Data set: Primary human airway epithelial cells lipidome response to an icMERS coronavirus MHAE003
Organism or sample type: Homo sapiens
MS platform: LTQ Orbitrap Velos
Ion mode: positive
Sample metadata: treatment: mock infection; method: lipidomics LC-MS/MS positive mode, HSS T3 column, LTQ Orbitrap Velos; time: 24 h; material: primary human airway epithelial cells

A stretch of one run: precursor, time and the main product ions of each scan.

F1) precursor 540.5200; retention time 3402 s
507.3189 2
520.7688 3
522.6773 100
523.3301 7

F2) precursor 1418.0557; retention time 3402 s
337.3462 4
364.3691 9
559.8252 3
577.6971 100
578.4206 2
700.7050 43
718.6797 61
941.0289 19
967.1404 3

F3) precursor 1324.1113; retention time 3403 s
309.9758 2
540.6388 2
760.9247 3
786.9369 100
787.8817 41
788.7987 36
1234.8097 2

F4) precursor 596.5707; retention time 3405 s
164.1399 4
416.2913 6
440.6503 7
473.5677 4
478.7199 13
520.7416 33
532.8248 7
538.6837 100
539.3963 25
549.7562 13
550.6957 18
555.1165 8
560.8558 15
561.7398 36
577.9871 18
578.7966 46
579.7567 64
581.4026 32

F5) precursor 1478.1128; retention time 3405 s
612.9732 10
692.8416 27
693.7745 15
718.8434 76
719.9280 23
732.7921 10
733.8687 10
744.8062 18
745.9972 10
753.0540 16
753.8531 16
759.2772 10
760.8416 100
761.9139 83
775.9554 10
786.9287 33
802.0312 9
1420.6136 11

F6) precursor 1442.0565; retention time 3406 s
361.4381 12
364.4200 19
484.4613 2
577.7339 100
578.7181 3
583.7108 6
601.7212 26
700.7051 8
706.7979 5
717.3284 2
718.7595 73
723.6472 4
724.7713 93
742.6200 21
786.8685 4
940.4900 8
941.1355 15
964.9539 2

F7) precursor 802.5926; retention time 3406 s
184.1171 100
184.9232 4
464.4656 3
504.5711 3
520.5605 5
522.6534 3
602.7905 3
617.8123 8
619.8081 6
660.7549 2
661.7795 61
662.4458 3
742.8174 2
743.8961 24
759.8824 3
784.2067 7
784.8512 87
785.6530 3

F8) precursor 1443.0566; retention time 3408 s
362.3877 2
390.4378 19
577.7442 100
578.7775 14
579.7409 4
585.8171 10
602.8862 2
717.9616 6
718.7618 63
719.8839 10
720.8178 3
724.7929 4
726.0057 13
726.7916 77
743.8900 3
744.9553 2
965.0995 2
967.1245 19

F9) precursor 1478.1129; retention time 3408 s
611.7872 14
692.8152 9
717.0377 4
718.7983 36
719.8996 3
733.0222 8
734.9094 3
744.9465 12
750.9072 3
752.9067 22
759.9706 5
760.9448 100
761.7307 8
786.8693 14
801.4138 6
1371.0132 5
1419.5360 5
1434.6754 3

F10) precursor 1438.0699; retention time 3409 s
577.7715 77
578.7936 100
579.7674 56
580.5025 2
718.8334 47
719.8370 69
720.8096 40

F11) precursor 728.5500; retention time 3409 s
95.0857 7
97.1014 3
109.1012 5
121.1009 3
123.1172 2
133.1009 2
184.0729 3
292.2999 7
293.3027 8
294.3080 3
337.2735 66
338.2769 100
339.2802 54
340.2932 8
341.2944 3
390.2760 10
391.2802 16
392.2831 9

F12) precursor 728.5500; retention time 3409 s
340.6769 3
388.4547 21
389.4799 23
392.4825 69
393.3711 3
587.8783 4
669.6746 3
709.7837 100
710.8168 54

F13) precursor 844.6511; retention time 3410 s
184.2178 20
657.8833 4
658.8888 9
659.8278 46
660.4434 7
661.9003 2
785.2352 4
785.9445 19
786.8164 100
826.9155 2

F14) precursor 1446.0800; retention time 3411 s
390.4633 26
391.4228 21
577.7119 75
578.7212 100
579.7159 63
585.8324 4
586.7708 5
709.8420 3
718.6970 47
719.7605 62
720.7068 48
726.7396 47
727.7552 70
728.7350 43
966.3914 4
967.0942 5
968.0845 15
969.1552 20

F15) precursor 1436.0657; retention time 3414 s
577.7083 100
578.3989 6
718.1716 13
718.7816 60

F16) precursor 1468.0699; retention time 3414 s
390.4558 27
577.7445 72
578.5430 4
601.7645 11
603.8856 4
609.7751 9
627.8020 16
718.7852 58
726.7590 9
732.7776 5
734.9019 3
742.8027 11
744.6520 3
748.8518 5
750.0932 10
750.8032 100
768.8237 16
967.0671 20

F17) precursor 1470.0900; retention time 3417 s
390.3921 17
577.6805 8
578.7169 12
579.7448 5
585.8398 4
603.7722 100
604.8134 3
611.8757 3
718.7829 8
719.8567 10
720.8146 4
726.7819 46
744.7349 68
750.8270 9
751.8270 22
752.8389 17
992.2917 4
993.1255 11

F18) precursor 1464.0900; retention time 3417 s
577.7555 45
578.8047 57
579.8286 23
603.7799 73
604.7468 100
605.8098 44
606.7179 3
704.9779 2
718.1239 3
718.8461 28
719.8010 39
720.8330 29
744.7469 45
745.8234 71
746.7885 31
747.7041 2
886.9248 3

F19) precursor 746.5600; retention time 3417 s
184.1111 17
185.1161 2
603.8002 8
604.8195 14
605.7661 100
606.7667 3
703.7777 4

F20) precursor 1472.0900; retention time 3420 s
390.4047 14
391.4717 12
585.6769 4
586.8234 6
603.6969 58
604.7104 100
605.7178 43
726.8073 25
727.7031 48
728.7810 25
744.7627 44
745.7471 58
746.8344 33
752.8126 5
753.8143 5
993.1139 9
994.1138 9
995.1498 17

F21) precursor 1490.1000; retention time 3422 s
603.7753 74
604.7700 100
605.7588 43
629.8074 3
744.7556 50
745.8177 78
746.8086 35

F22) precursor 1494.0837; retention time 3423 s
390.4465 40
603.7531 55
604.7203 99
605.7980 43
627.7161 37
628.7817 43
734.8011 96
735.7994 84
744.8999 53
745.9360 41
750.8158 50
751.8440 96
752.8281 40
760.9183 100
761.8619 98
768.8110 41
769.8541 52
778.7819 80

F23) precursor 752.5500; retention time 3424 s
390.4659 71
391.4796 100
392.4608 63
610.7424 2
611.7847 87
612.5317 4
709.7114 5
734.0283 3
734.8069 44

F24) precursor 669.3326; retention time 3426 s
277.3426 9
296.0369 6
340.1952 27
651.0635 17
652.4563 100

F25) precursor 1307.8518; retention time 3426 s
463.5576 11
504.5904 15
548.6019 39
627.2284 8
786.9003 71
788.1666 21
855.2329 13
974.5773 5
1016.0292 27
1017.0330 100
1073.3461 9
1073.9763 9
1076.3713 38
1110.5415 17
1197.7920 18
1214.0089 6
1290.2177 59

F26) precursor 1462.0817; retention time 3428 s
577.7319 68
603.7286 100
604.6921 2
718.6851 46
743.8483 4
744.8306 69

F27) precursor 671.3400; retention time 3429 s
296.3513 15
340.1553 3
341.1657 8
342.1425 7
651.4250 3
652.3580 4
653.1138 5
654.4456 100

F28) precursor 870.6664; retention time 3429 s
184.1720 33
210.1491 3
268.2696 4
338.2277 4
603.6854 5
615.7302 6
683.9707 10
684.8661 10
685.8143 54
686.7605 2
700.7893 3
758.9664 3
799.1484 4
811.9175 11
812.8927 100
813.5841 4
838.7878 5
852.8461 13

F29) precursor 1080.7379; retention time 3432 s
558.8716 2
576.8210 34
594.7643 7
738.9059 7
757.0265 3
901.0165 11
918.3608 3
918.9871 10
1063.0657 100

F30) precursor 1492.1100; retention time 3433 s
603.7184 39
604.7446 100
605.7178 97
606.7257 46
607.8131 13
706.7853 3
732.8892 8
744.7236 21
745.7800 61
746.8271 68
747.8135 37
748.7873 21
760.8795 7
766.8862 3
774.9478 3
786.9062 7

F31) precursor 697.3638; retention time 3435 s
440.4561 24
469.5690 22
494.8807 20
523.7860 21
524.8450 20
537.6069 21
566.7838 24
573.7894 21
580.9376 97
599.6813 47
638.7546 34
640.6489 19
641.6452 30
654.6550 22
660.6520 31
678.8088 27
679.7939 100
680.6399 20

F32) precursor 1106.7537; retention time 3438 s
211.1006 9
367.2162 23
389.3716 71
502.4593 13
505.4546 13
520.3751 23
602.9971 26
620.7068 79
630.0487 13
798.1476 18
824.9218 19
944.8257 22
948.9369 31
992.9071 52
1007.5718 11
1074.2572 9
1088.8019 35
1089.7029 100

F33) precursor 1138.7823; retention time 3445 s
525.4695 16
528.7153 11
536.6385 21
565.3134 12
598.6752 17
634.9396 14
651.6901 22
652.8300 100
668.3110 11
689.2086 13
696.8593 35
813.9061 10
814.9176 15
920.0592 16
1007.0919 13
1063.0630 14
1107.5485 9
1121.2413 53

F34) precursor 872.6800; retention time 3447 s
184.0951 32
246.1542 16
339.3953 4
561.7463 7
590.1639 4
606.3245 8
616.7213 4
617.8705 42
687.9169 100
786.9272 11
787.9534 59
802.1365 5
812.7197 17
814.0801 16
814.9884 74
853.8754 9
854.9314 71
855.9449 15

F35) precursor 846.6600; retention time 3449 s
184.1277 100
184.8458 6
556.6274 2
564.4802 2
660.9243 4
661.8470 13
787.8773 4
789.0115 5
828.9517 17

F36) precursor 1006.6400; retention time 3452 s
309.2791 100
310.2822 83
311.2855 26

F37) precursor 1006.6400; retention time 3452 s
230.9388 4
311.3885 100
312.0866 11
353.4242 35
382.0423 3
404.4936 7
441.5294 15
442.7117 13
484.8327 5
485.9063 4
567.8860 3
568.8572 3
653.9706 4
813.0992 4
971.0126 4
988.3729 9
989.2113 15
990.0829 8

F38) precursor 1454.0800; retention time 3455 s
363.4131 9
364.3481 45
365.4013 18
366.4280 12
585.7519 13
586.8611 20
587.7175 12
708.9285 8
710.7786 6
726.7397 59
727.7770 100
728.8171 80
734.7386 8
735.9017 20
815.1337 7
950.2600 13
951.0520 11
1284.3552 8

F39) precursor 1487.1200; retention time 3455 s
578.7552 12
603.7433 11
627.7883 18
718.6844 67
719.9133 27
732.9706 19
753.5615 9
760.8788 13
761.7133 22
768.0950 11
768.9684 100
769.8823 56
782.9027 14
786.9791 7
901.7211 8
952.0549 8
953.0411 13
1455.2460 10

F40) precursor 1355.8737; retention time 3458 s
563.4425 8
581.1017 6
639.0956 14
746.2650 9
770.8625 22
771.8203 12
786.8375 57
787.8656 100
788.8619 50
815.0352 6
974.3582 9
988.0809 13
1043.1853 7
1064.9784 13
1153.1805 30
1194.0349 16
1325.7412 7
1337.6329 11

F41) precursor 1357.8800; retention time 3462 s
468.9598 6
584.8196 12
667.9861 10
754.8062 9
760.8469 19
774.8749 100
788.1061 10
789.0107 12
789.8744 10
933.0931 6
937.3059 7
992.3937 15
993.2306 5
1074.1161 6
1137.3079 5
1155.0684 11
1313.3353 8
1326.4896 10

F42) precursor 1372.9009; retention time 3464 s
539.1886 7
546.6749 6
584.8298 8
733.9536 11
775.7802 9
782.6263 6
787.0466 34
787.8110 58
789.0684 100
789.8688 17
806.9952 14
1037.4570 6
1085.2102 14
1121.7800 6
1170.2302 16
1263.6475 22
1282.3131 19
1355.8159 35

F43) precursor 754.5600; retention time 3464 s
363.4205 16
365.4526 21
390.4409 62
391.4613 100
392.4438 56
613.8980 2
695.6620 4
735.8201 4
736.8263 40

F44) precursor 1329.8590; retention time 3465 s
534.6475 4
590.8024 4
640.8746 5
680.7125 3
727.8023 4
744.8506 13
745.8564 22
747.1085 5
760.8538 13
761.9269 17
762.9404 13
764.8359 4
901.0475 5
964.8184 4
1039.0813 100
1127.2909 11
1293.4255 10
1312.2550 4

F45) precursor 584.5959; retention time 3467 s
394.6703 5
408.6749 12
422.6830 4
436.7288 4
440.6554 15
450.7027 6
454.6709 21
464.7755 6
468.6910 17
482.7395 15
496.7290 12
510.7567 12
522.8252 4
524.7446 14
529.6268 5
538.7858 17
566.8316 100
567.7706 9

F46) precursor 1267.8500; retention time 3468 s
279.2413 75
617.9877 61
633.9138 56
706.4536 27
800.7434 34
806.7623 29
868.7601 26
928.8992 25
964.2161 33
976.8491 100
1005.8694 28
1072.2268 81
1078.6187 30
1207.4612 38
1212.4197 43
1216.8044 41
1230.0541 61
1250.6140 58

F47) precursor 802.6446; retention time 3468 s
184.1444 45
185.1428 8
439.4821 6
453.4751 50
471.5730 10
499.4671 62
501.5159 6
517.5510 3
561.8237 4
603.8031 10
605.7740 3
617.7347 20
661.8257 34
741.7784 32
744.7018 100
745.6138 3
759.6351 7
784.8649 67

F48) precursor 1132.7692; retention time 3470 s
520.4142 9
627.9097 8
628.9280 48
645.8633 13
646.9158 100
650.8512 8
721.8723 12
790.1573 5
808.9484 29
953.7902 6
957.1940 12
970.1982 6
971.1539 42
994.2606 13
1004.7014 16
1021.0991 10
1081.0756 6
1115.7943 12

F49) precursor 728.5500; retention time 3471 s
337.3732 5
338.4066 4
339.3895 3
363.4207 16
364.4045 74
365.3730 60
366.3656 16
388.3980 5
389.3774 6
390.4261 22
391.3789 21
392.3712 6
586.8529 3
587.7266 100
709.7483 20
710.7543 15

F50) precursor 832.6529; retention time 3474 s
148.1120 3
184.0733 11
246.0888 100
248.1050 3
339.2896 5
396.3625 13
494.3391 25

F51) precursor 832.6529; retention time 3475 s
184.1765 2
246.1317 57
246.9186 3
248.1476 5
339.3726 4
355.2142 2
494.4907 100
495.3339 2
566.5848 3
577.6869 4
587.7522 3
647.8792 6
691.8728 3
773.6823 7
814.8389 35

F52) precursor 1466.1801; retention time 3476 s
720.8398 100
721.8237 100
722.7983 19
734.8105 11
735.8355 10
744.8297 56
745.8289 68
746.8290 24
758.8439 10
759.8811 15
760.9480 7
903.8375 6
904.8898 4
927.9091 7
928.9359 8
929.9716 4
1406.5020 9
1407.5139 5

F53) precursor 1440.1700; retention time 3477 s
718.8307 5
719.9593 9
720.8025 100
721.7905 11
734.8163 17
903.9043 9
1381.5253 4

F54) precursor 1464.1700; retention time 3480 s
718.8992 6
719.9927 7
720.8320 100
734.8834 13
744.8250 69
745.8266 7
746.8250 2
758.8740 12
903.9523 4
928.0117 8
1405.4708 5

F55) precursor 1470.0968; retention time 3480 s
363.4494 4
364.3600 16
365.4504 5
577.7800 4
585.6875 4
603.7239 95
604.7206 100
629.8980 9
630.8130 5
721.9756 5
722.8624 3
726.7158 50
727.7920 47
744.7380 73
745.7709 76
752.8394 3
967.1740 11
968.1658 31

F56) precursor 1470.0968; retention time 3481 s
585.8729 4
603.7374 100
629.7964 3
720.9294 3
721.9163 8
722.9574 7
723.8567 6
724.8924 2
726.7347 45
727.5141 2
744.7178 65
745.6799 2
746.7852 2
747.8550 9
748.8705 7
749.8585 5
770.7439 2
967.1311 19

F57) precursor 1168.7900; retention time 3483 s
339.2400 20
492.4524 30
510.6851 24
581.5723 21
623.1300 29
664.9119 100
681.6991 24
682.9954 87
696.7286 35
786.6864 25
809.0286 17
845.0673 76
900.9912 43
1007.1184 80
1034.2068 20
1110.1781 22
1134.2194 23
1151.1097 45

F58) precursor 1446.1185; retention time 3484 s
364.4060 4
577.8774 4
578.8080 8
579.9008 5
627.8511 4
628.7828 3
629.7955 100
676.8359 11
719.8084 4
720.8130 11
726.8163 3
727.7150 3
744.7095 4
768.8613 4
770.1149 23
770.8350 92
771.6461 3
993.1056 7

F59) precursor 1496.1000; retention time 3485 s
585.7972 3
603.7968 6
627.9438 3
628.8293 5
629.7787 100
720.7546 11
721.8510 12
726.6544 35
744.9050 3
747.9041 8
748.8880 4
752.9080 7
769.8877 13
770.7883 73
774.9229 5
775.8788 8
992.3528 5
993.0874 16

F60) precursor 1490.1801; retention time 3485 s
720.8485 16
734.9525 3
744.8613 100
745.8581 64
746.8412 90
747.9401 3
758.8840 16
759.8878 9
760.9146 10
770.8521 19
784.9656 2
927.9596 8
928.9430 4
929.9799 5
1430.5057 4
1431.6282 7

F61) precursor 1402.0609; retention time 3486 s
313.3572 3
364.3356 40
486.4268 3
535.7683 6
585.7336 10
658.8198 7
676.6902 40
708.7172 6
726.6788 100
898.4674 6
899.1519 14
948.9952 19

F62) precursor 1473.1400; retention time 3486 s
588.0576 11
603.7814 51
604.7806 93
605.8306 100
606.7651 13
630.7998 8
727.6567 43
728.8350 22
729.8958 8
744.5875 39
745.7869 86
746.7908 68
747.8597 31
770.8515 11
771.8293 13
907.9247 7
969.2092 16
970.2238 9

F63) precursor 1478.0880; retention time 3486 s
363.4423 19
390.3894 21
720.8424 19
726.7708 50
727.8442 36
732.8264 24
734.8180 56
735.9734 26
744.7851 38
745.8978 16
746.8884 34
747.9263 18
752.8097 100
753.8406 78
758.8806 23
760.9327 24
761.9312 13
975.5187 14

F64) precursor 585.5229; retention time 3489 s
426.6551 3
441.5290 6
455.6698 4
469.7771 3
484.7768 5
493.6755 4
494.7539 14
496.7554 3
497.7208 3
512.7032 10
528.8378 3
529.5732 13
530.5511 100
539.8240 3
540.7472 4
550.7878 8
567.7642 34
568.7211 75

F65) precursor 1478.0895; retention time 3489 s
363.3780 9
364.3726 14
390.3612 18
585.8522 8
611.7339 13
718.8220 7
720.8861 7
726.7578 54
732.8051 16
734.7585 18
744.9479 16
745.8608 8
746.8572 20
751.9984 10
752.7781 100
758.8232 9
949.0389 7
974.9668 23

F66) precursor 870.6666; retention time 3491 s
184.1750 11
464.6654 4
504.6824 5
505.6058 5
506.6858 6
563.8299 4
597.8816 4
615.7334 28
684.9326 5
685.9028 100
698.9845 3
750.9340 4
807.7802 11
810.8298 4
812.0503 13
812.8866 50
813.5641 4
853.0237 15

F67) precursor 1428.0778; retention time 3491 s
363.4508 11
364.3285 65
365.3760 19
390.4077 9
391.3874 5
561.8287 9
562.7941 7
585.7000 10
702.7117 55
703.8683 49
726.7264 100
727.7376 79
752.7614 7
753.7377 13
925.0770 14
926.0566 34
950.1368 14
976.0483 9

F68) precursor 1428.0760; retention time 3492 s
363.4191 12
364.3745 36
390.4637 12
561.7368 8
585.7003 14
684.8007 2
701.9656 4
702.7771 62
708.8442 3
725.5806 2
726.7490 100
727.8601 2
752.7825 11
924.5461 6
925.1969 14
949.0697 14
953.0406 2
975.0828 7

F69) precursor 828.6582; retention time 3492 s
185.1862 2
464.5540 3
479.5759 2
546.6357 3
576.6552 3
587.9048 2
629.8408 3
643.8128 100
687.8029 80
688.8466 3
707.6050 5
739.8020 3
741.8638 6
769.2397 3
769.8834 12
770.8289 54
810.9343 26
812.1012 9

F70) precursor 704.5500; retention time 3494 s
184.2082 4
365.4426 100
390.4507 31
391.4620 47
392.4810 23
685.8229 19
686.7986 42

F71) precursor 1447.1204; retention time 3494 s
504.5213 22
561.7744 6
603.7582 54
604.7374 96
605.7930 62
629.7899 7
630.8212 10
703.0303 13
703.8819 32
704.8294 14
722.8627 6
744.8972 52
745.8485 69
746.8325 100
770.8187 12
968.2421 10
969.2064 32
994.3422 8

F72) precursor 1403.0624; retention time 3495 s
364.3595 22
390.3691 11
462.5654 2
561.7246 19
684.7858 6
702.6967 100
728.8697 2
924.0165 2
925.0071 22
951.1000 6

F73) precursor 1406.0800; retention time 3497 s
340.7951 5
365.4323 22
366.4000 7
561.8405 11
562.8467 16
563.8273 4
685.8042 4
686.7395 5
702.0856 4
702.7909 50
703.7920 100
704.8550 48
925.1344 7
926.1201 25
927.0802 25
952.2402 6
953.1024 10
1265.4728 4

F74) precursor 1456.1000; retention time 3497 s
364.3225 21
365.3385 8
390.3546 30
391.4647 34
561.7522 7
612.7673 12
613.7647 8
702.8213 35
703.8309 50
704.7908 28
735.7753 7
752.7658 54
753.7774 100
754.7468 65
952.1375 12
953.1200 11
976.2452 12
977.1301 15
